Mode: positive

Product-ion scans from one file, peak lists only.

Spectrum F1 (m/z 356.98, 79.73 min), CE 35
356.65; 0.81 / 353.88; 0.18 / 347.95; 0.35 / 346.94; 0.13 / 344.89; 0.23 / 342.29; 0.17 / 340.09; 0.11 / 338.93; 1.00 / 336.23; 0.13 / 333.66; 0.15 / 331.98; 0.13 / 330.90; 0.11 / 329.11; 0.23 / 318.81; 0.15 / 315.12; 0.15 / 314.00; 0.13 / 312.95; 0.31 / 312.32; 0.11 / 298.16; 0.13 / 286.61; 0.50 / 284.70; 0.14 / 226.99; 0.13

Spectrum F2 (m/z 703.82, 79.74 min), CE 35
694.40; 0.95 / 691.77; 0.54 / 690.46; 0.42 / 689.31; 0.41 / 688.44; 0.33 / 687.67; 0.32 / 686.25; 0.37 / 685.04; 1.00 / 683.56; 0.29 / 659.11; 0.37 / 644.94; 0.43 / 642.28; 0.34 / 641.38; 0.46 / 629.31; 0.26 / 626.92; 0.24 / 613.91; 0.25 / 588.33; 0.31 / 579.33; 0.24 / 575.16; 0.30 / 554.24; 0.26 / 548.13; 0.28 / 447.89; 0.24

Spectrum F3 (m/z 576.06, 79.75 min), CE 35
567.17; 0.03 / 565.56; 0.04 / 564.43; 0.05 / 563.39; 0.09 / 561.34; 0.03 / 560.69; 0.06 / 559.74; 0.08 / 558.34; 1.00 / 556.44; 0.05 / 555.40; 0.91 / 534.76; 0.03 / 533.62; 0.03 / 532.82; 0.03 / 532.09; 0.06 / 501.13; 0.03 / 460.49; 0.03 / 441.69; 0.06 / 435.91; 0.07 / 429.91; 0.04 / 427.04; 0.02 / 426.13; 0.02 / 404.14; 0.05

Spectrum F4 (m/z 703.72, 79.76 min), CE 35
694.98; 0.57 / 694.30; 1.00 / 693.25; 0.34 / 691.28; 0.64 / 688.64; 0.51 / 687.56; 0.51 / 686.48; 0.23 / 685.61; 0.79 / 661.34; 0.25 / 644.66; 0.17 / 641.13; 0.20 / 638.70; 0.22 / 635.98; 0.26 / 634.04; 0.28 / 632.34; 0.19 / 631.31; 0.17 / 626.78; 0.27 / 585.80; 0.27 / 576.78; 0.21 / 575.59; 0.27 / 502.09; 0.22 / 495.87; 0.18

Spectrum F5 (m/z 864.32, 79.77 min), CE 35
852.17; 1.00 / 848.58; 0.65 / 845.83; 0.90 / 844.43; 0.43 / 820.37; 0.74 / 819.58; 0.65 / 804.99; 0.34 / 803.64; 0.48 / 801.20; 0.40 / 785.49; 0.49 / 784.78; 0.35 / 780.83; 0.77 / 776.67; 0.41 / 751.25; 0.46 / 748.26; 0.64 / 747.36; 0.70 / 743.31; 0.65 / 715.16; 0.46 / 675.93; 0.34 / 630.00; 0.43 / 605.74; 0.94 / 601.99; 0.48

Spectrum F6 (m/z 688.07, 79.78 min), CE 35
678.73; 0.31 / 677.26; 0.35 / 675.80; 0.80 / 674.02; 0.46 / 673.17; 0.88 / 671.12; 0.84 / 670.30; 1.00 / 669.52; 0.50 / 667.71; 0.33 / 645.94; 0.38 / 645.17; 1.00 / 644.02; 0.36 / 643.38; 0.62 / 627.47; 0.51 / 625.90; 0.50 / 622.25; 0.40 / 617.34; 0.45 / 614.31; 0.37 / 613.05; 0.29 / 541.71; 0.31 / 489.55; 0.30 / 460.32; 1.00

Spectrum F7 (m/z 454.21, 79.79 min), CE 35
445.20; 0.24 / 438.84; 0.21 / 435.96; 0.55 / 425.93; 0.15 / 409.89; 0.22 / 408.89; 0.13 / 394.09; 0.13 / 393.08; 0.12 / 390.00; 0.29 / 381.49; 0.15 / 379.53; 0.09 / 377.97; 0.13 / 363.90; 0.32 / 360.02; 0.09 / 346.18; 0.14 / 305.96; 1.00 / 288.04; 0.58 / 280.02; 0.13 / 276.11; 0.10 / 261.94; 0.47 / 260.07; 0.09 / 241.88; 0.25

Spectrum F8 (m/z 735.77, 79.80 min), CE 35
726.15; 0.17 / 724.26; 0.62 / 723.34; 0.58 / 720.77; 0.39 / 719.11; 0.54 / 718.37; 0.22 / 717.42; 1.00 / 715.63; 0.19 / 693.04; 0.29 / 691.21; 0.28 / 675.59; 0.28 / 670.48; 0.34 / 656.26; 0.43 / 655.51; 0.39 / 654.90; 0.18 / 629.19; 0.30 / 621.83; 0.28 / 619.95; 0.20 / 618.66; 0.28 / 591.31; 0.19 / 558.29; 0.25 / 509.90; 0.23

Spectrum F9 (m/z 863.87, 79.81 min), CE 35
852.75; 0.25 / 851.76; 0.83 / 848.24; 0.63 / 846.16; 0.29 / 845.38; 0.77 / 844.20; 0.34 / 821.25; 0.34 / 802.97; 1.00 / 801.16; 0.30 / 800.34; 0.38 / 798.95; 0.30 / 796.62; 0.54 / 795.35; 0.39 / 793.41; 0.56 / 789.12; 0.27 / 776.97; 0.41 / 772.61; 0.34 / 771.11; 0.26 / 747.45; 0.59 / 724.97; 0.27 / 601.55; 0.34 / 465.41; 0.35

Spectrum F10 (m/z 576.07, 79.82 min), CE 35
565.29; 0.04 / 564.29; 0.06 / 563.31; 0.11 / 560.79; 0.12 / 559.64; 0.08 / 558.43; 0.88 / 557.73; 0.24 / 556.47; 0.03 / 555.31; 1.00 / 534.67; 0.02 / 533.35; 0.03 / 532.25; 0.06 / 531.40; 0.03 / 514.71; 0.03 / 500.70; 0.03 / 460.31; 0.03 / 441.72; 0.06 / 435.67; 0.09 / 430.01; 0.03 / 404.14; 0.03 / 376.05; 0.03 / 345.22; 0.03

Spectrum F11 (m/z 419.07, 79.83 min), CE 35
418.97; 0.94 / 409.98; 0.45 / 407.25; 0.39 / 402.30; 0.45 / 401.22; 0.91 / 400.39; 1.00 / 394.64; 0.26 / 393.79; 0.26 / 393.06; 0.36 / 391.86; 0.33 / 390.69; 0.22 / 378.13; 0.28 / 376.33; 0.62 / 375.63; 0.36 / 374.92; 0.71 / 373.99; 0.29 / 361.11; 0.51 / 350.99; 0.33 / 348.96; 0.29 / 347.56; 0.23 / 329.87; 0.38 / 227.11; 0.24

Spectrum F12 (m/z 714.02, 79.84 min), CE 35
705.73; 0.14 / 704.08; 0.30 / 702.00; 0.59 / 700.16; 0.33 / 699.44; 0.54 / 697.35; 0.25 / 696.55; 0.63 / 695.62; 1.00 / 654.39; 0.16 / 652.57; 0.16 / 641.40; 0.11 / 639.48; 0.18 / 637.60; 0.29 / 630.02; 0.12 / 601.63; 0.38 / 577.52; 0.13 / 568.70; 0.11 / 567.30; 0.17 / 561.38; 0.22 / 551.43; 0.16 / 548.95; 0.11 / 472.63; 0.20

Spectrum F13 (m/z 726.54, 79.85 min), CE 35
726.22; 0.17 / 717.22; 0.39 / 715.10; 1.00 / 713.54; 0.70 / 712.36; 0.29 / 711.20; 0.24 / 709.51; 0.33 / 708.79; 0.24 / 707.86; 0.42 / 682.65; 0.42 / 669.65; 0.14 / 663.97; 0.15 / 662.10; 0.23 / 648.99; 0.14 / 643.08; 0.27 / 632.93; 0.16 / 593.47; 0.14 / 561.78; 0.15 / 530.60; 0.16 / 509.36; 0.14 / 467.34; 0.15 / 440.26; 0.13

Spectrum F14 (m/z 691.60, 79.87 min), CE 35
680.40; 0.28 / 679.35; 0.28 / 678.57; 0.42 / 676.76; 0.43 / 675.95; 0.26 / 674.87; 0.41 / 673.46; 0.34 / 671.36; 0.20 / 648.92; 0.22 / 648.12; 1.00 / 646.76; 0.31 / 631.59; 0.25 / 630.54; 0.16 / 627.17; 0.33 / 624.46; 0.29 / 617.65; 0.17 / 613.37; 0.31 / 605.96; 0.32 / 603.75; 0.37 / 598.62; 0.17 / 572.87; 0.21 / 568.58; 0.19

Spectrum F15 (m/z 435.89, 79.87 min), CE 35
435.78; 0.54 / 427.06; 0.57 / 426.12; 0.18 / 424.05; 0.52 / 418.21; 0.93 / 417.12; 0.37 / 407.94; 0.17 / 400.35; 0.50 / 394.09; 0.19 / 392.53; 0.31 / 391.64; 0.26 / 376.88; 0.25 / 376.08; 0.17 / 363.95; 0.26 / 363.04; 0.37 / 358.12; 1.00 / 346.06; 0.50 / 331.91; 0.23 / 323.19; 0.17 / 216.07; 0.17 / 191.04; 0.72 / 173.01; 0.20

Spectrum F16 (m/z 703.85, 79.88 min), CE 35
694.50; 1.00 / 691.77; 0.61 / 690.98; 0.37 / 690.24; 0.49 / 689.01; 0.92 / 687.68; 0.40 / 686.57; 0.86 / 685.54; 0.49 / 684.78; 0.99 / 643.60; 0.43 / 632.86; 0.27 / 627.43; 0.37 / 618.99; 0.62 / 614.11; 0.26 / 592.98; 0.39 / 588.61; 0.40 / 575.34; 0.33 / 564.90; 0.23 / 490.47; 0.26 / 473.65; 0.26 / 467.52; 0.35 / 371.49; 0.24

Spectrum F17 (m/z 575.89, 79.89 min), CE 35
566.91; 0.04 / 565.06; 0.06 / 563.50; 0.13 / 561.62; 0.04 / 560.80; 0.06 / 560.02; 0.07 / 559.14; 0.11 / 558.19; 0.90 / 557.54; 0.16 / 556.69; 0.06 / 555.35; 1.00 / 534.11; 0.03 / 532.81; 0.07 / 531.86; 0.03 / 530.58; 0.03 / 511.52; 0.03 / 507.92; 0.03 / 501.31; 0.06 / 460.28; 0.04 / 441.85; 0.07 / 435.55; 0.09 / 345.29; 0.07

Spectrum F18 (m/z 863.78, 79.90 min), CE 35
848.27; 1.00 / 847.43; 0.84 / 845.69; 0.46 / 821.53; 0.41 / 819.13; 0.94 / 804.15; 0.50 / 803.10; 0.47 / 802.08; 0.73 / 801.37; 0.89 / 800.08; 0.80 / 799.06; 0.71 / 798.15; 0.41 / 797.07; 0.54 / 796.18; 0.82 / 793.60; 0.38 / 782.85; 0.54 / 780.91; 0.41 / 776.51; 0.69 / 751.56; 0.37 / 747.53; 0.54 / 746.53; 0.37 / 715.02; 0.42

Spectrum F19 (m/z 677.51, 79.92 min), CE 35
634.45; 0.20 / 633.26; 0.23 / 614.40; 0.34 / 610.21; 0.25 / 607.77; 0.45 / 606.02; 0.50 / 604.10; 0.29 / 601.36; 0.27 / 600.50; 0.25 / 597.14; 1.00 / 596.40; 0.37 / 594.68; 0.22 / 592.53; 0.49 / 590.42; 0.40 / 588.12; 0.20 / 567.26; 0.54 / 562.94; 0.37 / 555.18; 0.28 / 534.22; 0.22 / 489.55; 0.22 / 465.32; 0.19 / 376.22; 0.28

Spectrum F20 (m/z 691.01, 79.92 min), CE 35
682.37; 0.09 / 681.63; 0.13 / 680.70; 0.13 / 679.56; 0.09 / 678.38; 1.00 / 676.05; 0.53 / 674.77; 0.15 / 673.78; 0.32 / 673.13; 0.23 / 672.41; 0.13 / 671.62; 0.13 / 649.56; 0.10 / 648.58; 0.31 / 647.71; 0.15 / 646.55; 0.12 / 631.45; 0.17 / 621.73; 0.14 / 614.18; 0.51 / 598.29; 0.10 / 576.81; 0.18 / 555.15; 0.13 / 546.91; 0.09

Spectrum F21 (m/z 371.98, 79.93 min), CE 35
371.65; 1.00 / 370.12; 0.16 / 366.67; 0.16 / 365.52; 0.24 / 362.89; 0.44 / 361.90; 0.28 / 360.21; 0.30 / 357.38; 0.20 / 355.87; 0.21 / 355.16; 0.22 / 354.10; 0.47 / 353.16; 0.27 / 348.09; 0.26 / 344.96; 0.16 / 344.20; 0.19 / 343.36; 0.17 / 331.26; 0.16 / 329.83; 0.17 / 328.17; 0.15 / 326.95; 0.21 / 313.87; 0.17 / 297.76; 0.15

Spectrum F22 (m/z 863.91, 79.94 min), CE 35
848.53; 0.51 / 847.75; 0.59 / 845.70; 0.78 / 821.70; 0.43 / 819.36; 0.64 / 804.01; 0.38 / 803.07; 0.43 / 802.02; 0.88 / 800.92; 0.84 / 799.91; 1.00 / 798.25; 0.33 / 797.45; 0.38 / 796.47; 0.62 / 793.32; 0.34 / 790.79; 0.33 / 779.62; 0.34 / 776.87; 0.36 / 755.28; 0.33 / 748.23; 0.36 / 746.99; 0.44 / 740.64; 0.33 / 715.31; 0.33

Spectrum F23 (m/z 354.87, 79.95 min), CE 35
354.96; 1.00 / 345.95; 0.20 / 344.85; 0.56 / 337.08; 0.33 / 336.09; 0.51 / 331.93; 0.31 / 330.89; 0.19 / 328.78; 0.19 / 328.08; 0.16 / 326.86; 0.33 / 326.12; 0.11 / 314.12; 0.11 / 312.92; 0.19 / 310.83; 0.40 / 310.19; 0.36 / 300.96; 0.12 / 299.21; 0.12 / 285.03; 0.55 / 282.89; 0.20 / 282.06; 0.19 / 280.10; 0.14 / 266.66; 0.25

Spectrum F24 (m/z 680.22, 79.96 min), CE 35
667.68; 0.32 / 659.48; 0.29 / 635.95; 0.29 / 618.84; 0.49 / 612.98; 0.34 / 609.60; 0.28 / 606.83; 0.88 / 605.54; 1.00 / 604.87; 0.41 / 601.04; 0.98 / 600.24; 0.30 / 597.19; 0.61 / 596.21; 0.72 / 590.45; 0.31 / 570.75; 0.87 / 566.31; 0.59 / 547.07; 0.37 / 546.32; 0.43 / 542.66; 0.58 / 541.78; 0.35 / 537.69; 0.28 / 376.32; 0.28

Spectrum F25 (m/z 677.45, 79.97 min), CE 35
634.85; 0.11 / 614.36; 0.17 / 607.65; 0.23 / 606.18; 0.26 / 605.45; 0.19 / 604.05; 0.25 / 601.36; 0.27 / 600.37; 0.14 / 596.96; 1.00 / 592.66; 0.35 / 591.71; 0.11 / 590.54; 0.16 / 587.59; 0.14 / 567.25; 0.38 / 562.64; 0.27 / 555.18; 0.14 / 546.26; 0.17 / 538.66; 0.12 / 534.04; 0.11 / 489.37; 0.17 / 469.71; 0.11 / 376.38; 0.17

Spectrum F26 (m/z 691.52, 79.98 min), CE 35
685.23; 0.20 / 682.36; 0.18 / 681.19; 0.34 / 679.76; 0.24 / 678.70; 0.46 / 675.69; 0.40 / 674.56; 0.20 / 673.55; 0.29 / 672.76; 0.28 / 649.96; 0.25 / 648.62; 1.00 / 647.42; 0.31 / 646.36; 0.47 / 631.84; 0.33 / 629.59; 0.33 / 628.56; 0.45 / 620.95; 0.19 / 615.57; 0.16 / 606.53; 0.18 / 572.66; 0.16 / 568.42; 0.18 / 376.34; 0.16

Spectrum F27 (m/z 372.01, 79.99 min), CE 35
371.97; 0.88 / 365.78; 0.45 / 362.76; 1.00 / 361.92; 0.58 / 360.29; 0.56 / 358.20; 0.28 / 357.13; 0.33 / 354.28; 0.82 / 353.33; 0.29 / 348.77; 0.32 / 347.78; 0.28 / 346.74; 0.27 / 344.87; 0.39 / 330.83; 0.33 / 329.77; 0.40 / 328.12; 0.52 / 327.14; 0.36 / 314.41; 0.26 / 313.57; 0.37 / 311.20; 0.28 / 300.27; 0.50 / 298.05; 0.33

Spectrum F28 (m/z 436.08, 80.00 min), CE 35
436.19; 0.29 / 427.68; 0.19 / 426.81; 0.89 / 424.36; 0.52 / 418.42; 0.62 / 417.62; 0.35 / 400.32; 1.00 / 394.01; 0.34 / 392.93; 0.21 / 391.91; 0.25 / 376.93; 0.24 / 364.93; 0.27 / 363.88; 0.43 / 362.87; 0.39 / 361.87; 0.28 / 358.27; 0.78 / 351.75; 0.19 / 347.06; 0.30 / 345.87; 0.44 / 331.91; 0.29 / 323.30; 0.35 / 191.00; 0.52

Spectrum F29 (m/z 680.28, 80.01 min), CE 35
635.90; 0.20 / 618.84; 0.47 / 612.85; 0.24 / 610.43; 0.24 / 607.14; 0.27 / 606.27; 0.53 / 605.23; 0.77 / 601.61; 0.24 / 600.53; 1.00 / 597.13; 0.36 / 596.12; 0.50 / 590.49; 0.22 / 571.17; 0.37 / 570.53; 0.34 / 566.39; 0.34 / 554.95; 0.24 / 546.33; 0.27 / 542.60; 0.27 / 541.94; 0.21 / 537.64; 0.44 / 465.47; 0.22 / 376.41; 0.22

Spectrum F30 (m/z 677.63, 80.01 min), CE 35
664.02; 0.19 / 662.10; 0.23 / 614.87; 0.27 / 614.00; 0.27 / 607.75; 0.27 / 605.69; 0.66 / 604.07; 0.33 / 601.53; 0.46 / 597.19; 1.00 / 596.47; 0.22 / 592.54; 0.33 / 590.41; 0.31 / 567.22; 0.67 / 562.85; 0.40 / 554.80; 0.20 / 546.29; 0.24 / 538.68; 0.22 / 537.70; 0.30 / 534.29; 0.24 / 489.40; 0.25 / 469.62; 0.22 / 376.34; 0.29

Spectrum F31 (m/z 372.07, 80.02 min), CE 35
372.00; 0.65 / 365.58; 0.31 / 362.81; 1.00 / 359.97; 0.44 / 354.14; 0.51 / 352.30; 0.24 / 348.91; 0.23 / 347.66; 0.17 / 346.90; 0.19 / 345.74; 0.20 / 344.83; 0.36 / 330.97; 0.31 / 329.93; 0.16 / 328.92; 0.16 / 327.94; 0.19 / 327.06; 0.20 / 316.09; 0.17 / 314.13; 0.30 / 311.08; 0.17 / 301.77; 0.21 / 299.75; 0.28 / 259.18; 0.18

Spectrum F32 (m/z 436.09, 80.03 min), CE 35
426.55; 0.63 / 424.16; 0.34 / 419.38; 0.20 / 418.26; 0.65 / 417.25; 0.19 / 412.86; 0.25 / 408.64; 0.22 / 400.41; 1.00 / 395.10; 0.24 / 391.88; 0.36 / 379.58; 0.23 / 376.96; 0.17 / 364.63; 0.22 / 363.69; 0.27 / 361.95; 0.23 / 358.28; 0.52 / 350.78; 0.17 / 346.94; 0.25 / 345.94; 0.67 / 331.91; 0.19 / 323.20; 0.21 / 191.08; 0.47

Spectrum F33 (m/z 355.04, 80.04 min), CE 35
354.94; 1.00 / 352.37; 0.24 / 349.35; 0.10 / 346.96; 0.26 / 345.70; 0.15 / 344.78; 0.52 / 338.03; 0.10 / 337.13; 0.38 / 331.87; 0.25 / 329.89; 0.11 / 328.73; 0.22 / 327.77; 0.11 / 326.81; 0.34 / 313.93; 0.13 / 311.92; 0.12 / 310.61; 0.68 / 300.91; 0.17 / 285.00; 0.89 / 283.95; 0.15 / 282.81; 0.26 / 267.12; 0.19 / 264.97; 0.13

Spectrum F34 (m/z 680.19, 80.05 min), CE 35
668.01; 0.19 / 659.58; 0.41 / 618.22; 0.23 / 613.41; 0.29 / 609.34; 0.36 / 607.12; 0.27 / 606.27; 0.40 / 605.25; 0.95 / 601.75; 0.23 / 600.77; 0.48 / 600.16; 0.30 / 597.13; 0.50 / 596.26; 0.56 / 590.42; 0.31 / 570.89; 1.00 / 566.37; 0.36 / 546.12; 0.22 / 542.16; 0.26 / 537.76; 0.33 / 489.49; 0.24 / 469.49; 0.19 / 376.12; 0.31

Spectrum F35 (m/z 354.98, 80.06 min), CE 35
354.79; 1.00 / 352.96; 0.14 / 349.68; 0.15 / 346.02; 0.35 / 344.72; 0.62 / 337.17; 0.50 / 336.25; 0.19 / 332.03; 0.28 / 331.34; 0.36 / 328.90; 0.28 / 328.13; 0.14 / 326.89; 0.33 / 313.96; 0.15 / 313.19; 0.15 / 310.92; 0.62 / 310.20; 0.13 / 299.02; 0.16 / 292.59; 0.15 / 284.90; 0.69 / 282.93; 0.14 / 267.07; 0.29 / 264.88; 0.20

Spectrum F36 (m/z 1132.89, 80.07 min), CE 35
1123.20; 0.06 / 1070.94; 0.06 / 1059.67; 0.06 / 1054.22; 0.09 / 1045.87; 0.16 / 1045.13; 0.69 / 1022.12; 0.35 / 1016.06; 0.26 / 1010.65; 0.06 / 988.41; 0.25 / 982.60; 0.17 / 980.28; 0.07 / 942.68; 0.15 / 936.99; 0.06 / 932.81; 0.09 / 927.83; 0.11 / 927.12; 0.62 / 918.56; 0.06 / 812.72; 1.00 / 748.37; 0.05 / 714.66; 0.06 / 601.69; 0.16

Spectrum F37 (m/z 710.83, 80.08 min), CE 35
701.59; 0.34 / 700.23; 0.32 / 699.34; 0.46 / 698.51; 1.00 / 696.38; 0.23 / 695.63; 0.27 / 694.84; 0.32 / 694.20; 0.71 / 693.39; 0.47 / 692.57; 0.44 / 666.40; 0.21 / 650.05; 0.20 / 640.81; 0.18 / 622.64; 0.28 / 602.61; 0.22 / 601.00; 0.21 / 597.44; 0.24 / 589.84; 0.21 / 585.15; 0.18 / 559.60; 0.19 / 519.10; 0.28 / 463.28; 0.20

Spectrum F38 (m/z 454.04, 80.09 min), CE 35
453.87; 0.32 / 441.55; 0.22 / 438.68; 0.29 / 436.44; 0.79 / 435.41; 0.38 / 411.87; 0.24 / 410.83; 0.31 / 409.68; 0.33 / 408.99; 0.26 / 408.14; 0.25 / 393.27; 0.39 / 381.92; 0.28 / 381.13; 0.41 / 363.73; 1.00 / 343.71; 0.39 / 336.01; 0.22 / 318.22; 0.27 / 306.12; 0.92 / 288.11; 0.31 / 280.05; 0.26 / 262.04; 0.44 / 250.05; 0.36

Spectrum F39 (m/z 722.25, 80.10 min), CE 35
714.71; 0.37 / 710.85; 0.48 / 710.01; 0.59 / 707.26; 0.84 / 705.92; 1.00 / 704.56; 0.95 / 703.52; 0.70 / 680.21; 0.34 / 677.49; 0.50 / 652.90; 0.28 / 651.44; 0.38 / 649.36; 0.28 / 636.79; 0.30 / 616.61; 0.26 / 613.18; 0.48 / 586.38; 0.33 / 575.49; 0.25 / 565.29; 0.30 / 558.08; 0.29 / 549.81; 0.24 / 531.12; 0.28 / 439.49; 0.27

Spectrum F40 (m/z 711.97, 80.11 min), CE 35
703.36; 0.51 / 702.49; 0.69 / 699.66; 0.48 / 698.62; 0.28 / 697.60; 0.38 / 696.52; 0.72 / 695.30; 0.34 / 694.42; 1.00 / 693.47; 0.85 / 668.10; 0.26 / 667.23; 0.42 / 651.25; 0.65 / 645.22; 0.40 / 622.70; 0.33 / 618.38; 0.32 / 602.29; 0.35 / 601.34; 0.23 / 585.45; 0.21 / 583.16; 0.21 / 566.15; 0.44 / 549.37; 0.34 / 453.36; 0.39

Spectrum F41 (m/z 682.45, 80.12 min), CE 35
682.57; 0.17 / 673.92; 0.24 / 673.09; 0.46 / 671.98; 0.52 / 670.88; 0.31 / 670.14; 0.28 / 667.74; 0.46 / 666.87; 0.25 / 664.06; 1.00 / 638.47; 0.36 / 622.91; 0.45 / 621.55; 0.26 / 618.58; 0.27 / 617.33; 0.16 / 610.77; 0.31 / 609.74; 0.17 / 596.06; 0.17 / 554.40; 0.15 / 553.58; 0.19 / 538.83; 0.15 / 467.90; 0.18 / 396.34; 0.15

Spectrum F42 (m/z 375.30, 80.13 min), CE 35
374.94; 1.00 / 373.79; 0.28 / 372.45; 0.28 / 366.19; 0.60 / 364.31; 0.25 / 363.64; 0.29 / 359.69; 0.41 / 358.22; 0.42 / 357.08; 0.85 / 352.04; 0.44 / 351.17; 0.26 / 349.78; 0.34 / 348.16; 0.33 / 331.85; 0.50 / 330.79; 0.95 / 319.11; 0.31 / 317.97; 0.25 / 306.95; 0.26 / 304.77; 0.22 / 300.71; 0.45 / 264.63; 0.25 / 247.00; 0.27

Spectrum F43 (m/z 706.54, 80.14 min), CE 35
697.99; 0.53 / 697.12; 0.47 / 695.85; 0.41 / 694.92; 0.56 / 692.22; 1.00 / 691.20; 0.40 / 690.39; 0.46 / 689.56; 0.47 / 688.65; 0.73 / 688.00; 0.30 / 687.39; 0.47 / 663.06; 0.30 / 661.92; 0.49 / 648.39; 0.37 / 639.22; 0.24 / 635.32; 0.24 / 593.55; 0.29 / 585.10; 0.31 / 557.46; 0.26 / 529.16; 0.27 / 518.66; 0.44 / 473.69; 0.21

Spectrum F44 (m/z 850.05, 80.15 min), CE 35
806.27; 0.47 / 805.62; 0.24 / 768.67; 0.20 / 767.17; 0.91 / 762.90; 0.47 / 759.81; 0.21 / 758.56; 0.27 / 756.62; 0.22 / 737.41; 0.47 / 728.53; 0.20 / 722.65; 0.23 / 714.97; 1.00 / 711.13; 0.25 / 694.96; 0.41 / 653.16; 0.34 / 639.60; 0.21 / 618.82; 0.27 / 606.21; 0.27 / 605.37; 0.24 / 601.70; 0.81 / 596.75; 0.71 / 587.53; 0.23

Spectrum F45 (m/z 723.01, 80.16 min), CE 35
713.94; 0.76 / 711.83; 1.00 / 710.53; 0.59 / 709.85; 0.48 / 707.62; 0.51 / 706.22; 0.27 / 705.32; 0.88 / 704.44; 0.45 / 679.48; 0.41 / 678.09; 0.42 / 664.76; 0.26 / 661.52; 0.32 / 648.85; 0.26 / 608.46; 0.32 / 592.74; 0.26 / 589.90; 0.25 / 574.81; 0.21 / 570.51; 0.27 / 555.22; 0.27 / 529.03; 0.23 / 525.46; 0.39 / 268.90; 0.24

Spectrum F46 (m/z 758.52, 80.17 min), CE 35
749.70; 0.40 / 748.84; 0.62 / 746.66; 0.26 / 744.34; 0.40 / 741.54; 0.25 / 740.73; 0.30 / 740.13; 0.30 / 694.87; 0.38 / 685.62; 0.55 / 682.96; 0.61 / 666.00; 0.20 / 628.13; 0.19 / 622.93; 0.23 / 615.81; 0.22 / 613.55; 0.52 / 596.64; 0.29 / 588.48; 1.00 / 575.33; 0.32 / 510.04; 0.20 / 499.33; 0.19 / 473.50; 0.46 / 408.75; 0.44

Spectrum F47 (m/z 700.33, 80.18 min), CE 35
691.26; 0.28 / 689.77; 0.22 / 688.96; 0.18 / 688.30; 0.81 / 687.52; 0.59 / 686.58; 0.23 / 685.64; 1.00 / 683.61; 0.52 / 682.74; 0.21 / 681.89; 0.55 / 680.89; 0.51 / 679.84; 0.43 / 656.41; 0.24 / 655.78; 0.33 / 637.16; 0.36 / 632.90; 0.22 / 629.58; 0.19 / 584.87; 0.17 / 573.80; 0.17 / 561.38; 0.28 / 518.54; 0.23 / 438.25; 0.17

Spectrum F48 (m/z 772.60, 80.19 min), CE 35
763.23; 0.50 / 761.09; 0.78 / 760.33; 0.53 / 759.37; 0.26 / 758.33; 0.69 / 757.00; 1.00 / 756.34; 0.41 / 755.52; 0.78 / 754.45; 0.33 / 753.42; 0.92 / 752.15; 0.40 / 730.15; 0.17 / 713.30; 0.22 / 710.49; 0.18 / 704.91; 0.17 / 703.49; 0.30 / 701.03; 0.16 / 696.45; 0.24 / 683.11; 0.16 / 616.50; 0.21 / 527.36; 0.23 / 390.42; 0.24

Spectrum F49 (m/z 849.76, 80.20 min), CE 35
838.11; 0.20 / 836.65; 0.62 / 834.59; 0.62 / 833.89; 0.79 / 832.62; 0.21 / 831.34; 1.00 / 830.05; 0.29 / 806.00; 0.33 / 788.76; 0.56 / 782.75; 0.42 / 775.07; 0.54 / 767.01; 0.29 / 757.13; 0.26 / 756.19; 0.15 / 737.10; 0.16 / 728.25; 0.44 / 715.22; 0.15 / 711.11; 0.29 / 694.68; 0.34 / 618.80; 0.29 / 605.47; 0.17 / 601.43; 0.18

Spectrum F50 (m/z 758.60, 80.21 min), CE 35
749.51; 0.59 / 748.85; 0.57 / 746.79; 0.64 / 742.78; 0.43 / 741.56; 0.40 / 740.74; 0.70 / 740.08; 0.36 / 694.88; 0.79 / 692.20; 0.34 / 686.61; 0.54 / 685.51; 0.78 / 636.91; 0.28 / 615.85; 0.28 / 613.48; 0.64 / 596.45; 0.43 / 588.35; 1.00 / 575.52; 0.55 / 509.99; 0.59 / 499.47; 0.46 / 473.48; 0.66 / 408.72; 0.47 / 294.75; 0.30

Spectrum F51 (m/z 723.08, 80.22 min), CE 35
720.43; 0.29 / 714.29; 0.38 / 712.63; 0.39 / 710.58; 0.34 / 708.36; 1.00 / 707.42; 0.29 / 705.44; 0.76 / 704.48; 0.70 / 702.96; 0.64 / 683.44; 0.29 / 679.52; 0.47 / 678.20; 0.31 / 668.03; 0.28 / 661.72; 0.38 / 650.63; 0.41 / 649.20; 0.25 / 644.80; 0.73 / 606.77; 0.30 / 596.31; 0.28 / 558.36; 0.26 / 530.01; 0.28 / 508.82; 0.27

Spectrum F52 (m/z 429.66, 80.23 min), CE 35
429.89; 0.08 / 428.09; 0.05 / 423.02; 0.04 / 420.72; 0.10 / 419.84; 0.10 / 412.25; 0.12 / 411.12; 0.13 / 402.49; 0.10 / 388.35; 0.06 / 387.19; 0.09 / 386.03; 0.11 / 385.02; 0.21 / 384.27; 0.07 / 372.15; 0.05 / 369.19; 0.04 / 359.80; 0.21 / 358.76; 1.00 / 358.08; 0.24 / 356.94; 0.05 / 342.04; 0.13 / 341.07; 0.60 / 318.73; 0.09

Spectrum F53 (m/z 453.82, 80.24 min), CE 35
453.70; 0.27 / 444.70; 0.38 / 441.83; 0.36 / 438.89; 0.34 / 437.37; 0.15 / 436.31; 0.67 / 435.25; 0.38 / 428.01; 0.14 / 425.70; 0.24 / 410.81; 0.16 / 409.96; 0.27 / 409.06; 0.23 / 408.23; 1.00 / 394.19; 0.27 / 393.20; 0.30 / 363.94; 0.72 / 343.96; 0.19 / 306.01; 0.45 / 288.15; 0.21 / 278.09; 0.15 / 262.15; 0.18 / 249.93; 0.16

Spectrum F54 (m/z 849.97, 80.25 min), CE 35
839.03; 0.80 / 836.34; 0.33 / 835.22; 0.75 / 834.46; 0.88 / 832.60; 0.29 / 829.66; 0.38 / 806.23; 0.34 / 787.87; 0.92 / 776.81; 0.25 / 775.53; 0.24 / 767.31; 0.49 / 737.54; 0.41 / 736.27; 0.30 / 720.21; 0.68 / 714.65; 0.62 / 710.36; 0.28 / 694.63; 0.67 / 662.09; 0.64 / 653.35; 0.31 / 605.70; 0.75 / 601.79; 1.00 / 379.92; 0.24

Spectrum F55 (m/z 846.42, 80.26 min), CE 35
834.64; 0.36 / 833.99; 0.24 / 831.00; 1.00 / 829.21; 0.19 / 828.59; 0.43 / 827.82; 0.56 / 826.00; 0.30 / 802.45; 0.17 / 801.53; 0.16 / 780.91; 0.23 / 774.62; 0.15 / 763.60; 0.19 / 759.11; 0.15 / 757.92; 0.17 / 754.90; 0.16 / 711.86; 0.17 / 711.03; 0.19 / 653.95; 0.13 / 605.40; 0.16 / 594.64; 0.16 / 590.37; 0.13 / 537.63; 0.28

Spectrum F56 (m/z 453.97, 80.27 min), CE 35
453.96; 0.18 / 444.75; 0.29 / 436.31; 0.48 / 435.64; 0.32 / 410.92; 0.21 / 409.94; 0.29 / 408.93; 0.22 / 407.99; 0.41 / 394.32; 0.24 / 393.24; 0.39 / 390.06; 0.29 / 381.40; 0.31 / 378.05; 0.16 / 363.88; 0.65 / 346.03; 0.21 / 343.77; 0.30 / 306.00; 1.00 / 288.06; 0.29 / 279.90; 0.30 / 276.22; 0.17 / 261.95; 0.46 / 241.87; 0.21

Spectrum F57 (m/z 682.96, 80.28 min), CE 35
670.81; 0.27 / 668.13; 0.53 / 667.31; 1.00 / 665.20; 0.11 / 640.41; 0.12 / 638.24; 0.49 / 615.45; 0.09 / 603.18; 0.24 / 593.81; 0.09 / 567.40; 0.13 / 538.07; 0.10 / 491.24; 0.20 / 487.34; 0.12 / 486.11; 0.12 / 476.76; 0.12 / 439.39; 0.14 / 438.50; 0.27 / 392.10; 0.10 / 362.18; 0.10 / 356.95; 0.52 / 247.16; 0.26 / 219.25; 0.13

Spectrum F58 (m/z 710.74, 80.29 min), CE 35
701.79; 0.29 / 701.07; 0.32 / 699.43; 1.00 / 694.60; 0.45 / 693.58; 0.61 / 692.93; 0.27 / 692.18; 0.97 / 666.81; 0.35 / 665.97; 0.40 / 647.05; 0.21 / 643.40; 0.32 / 640.91; 0.26 / 636.23; 0.32 / 635.18; 0.23 / 630.56; 0.28 / 628.23; 0.18 / 625.94; 0.23 / 621.23; 0.20 / 604.06; 0.25 / 585.30; 0.18 / 562.29; 0.31 / 481.43; 0.20

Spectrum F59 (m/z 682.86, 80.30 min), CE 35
673.30; 0.11 / 669.91; 0.20 / 668.08; 0.36 / 667.40; 1.00 / 664.17; 0.17 / 640.58; 0.15 / 639.36; 0.16 / 638.36; 0.40 / 618.36; 0.13 / 610.16; 0.09 / 603.16; 0.32 / 565.91; 0.10 / 564.58; 0.18 / 538.29; 0.09 / 524.42; 0.12 / 491.30; 0.19 / 476.82; 0.09 / 438.36; 0.30 / 357.40; 0.12 / 356.67; 0.40 / 247.12; 0.17 / 219.08; 0.10

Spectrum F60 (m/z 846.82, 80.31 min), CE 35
837.22; 0.25 / 835.62; 1.00 / 834.69; 0.48 / 832.71; 0.44 / 831.54; 0.49 / 829.64; 0.46 / 828.40; 0.63 / 826.75; 0.61 / 803.43; 0.31 / 786.41; 0.24 / 785.16; 0.27 / 783.21; 0.24 / 782.35; 0.18 / 779.65; 0.19 / 770.67; 0.18 / 767.97; 0.25 / 762.63; 0.25 / 729.59; 0.23 / 653.11; 0.18 / 597.11; 0.18 / 549.20; 0.18 / 540.88; 0.18
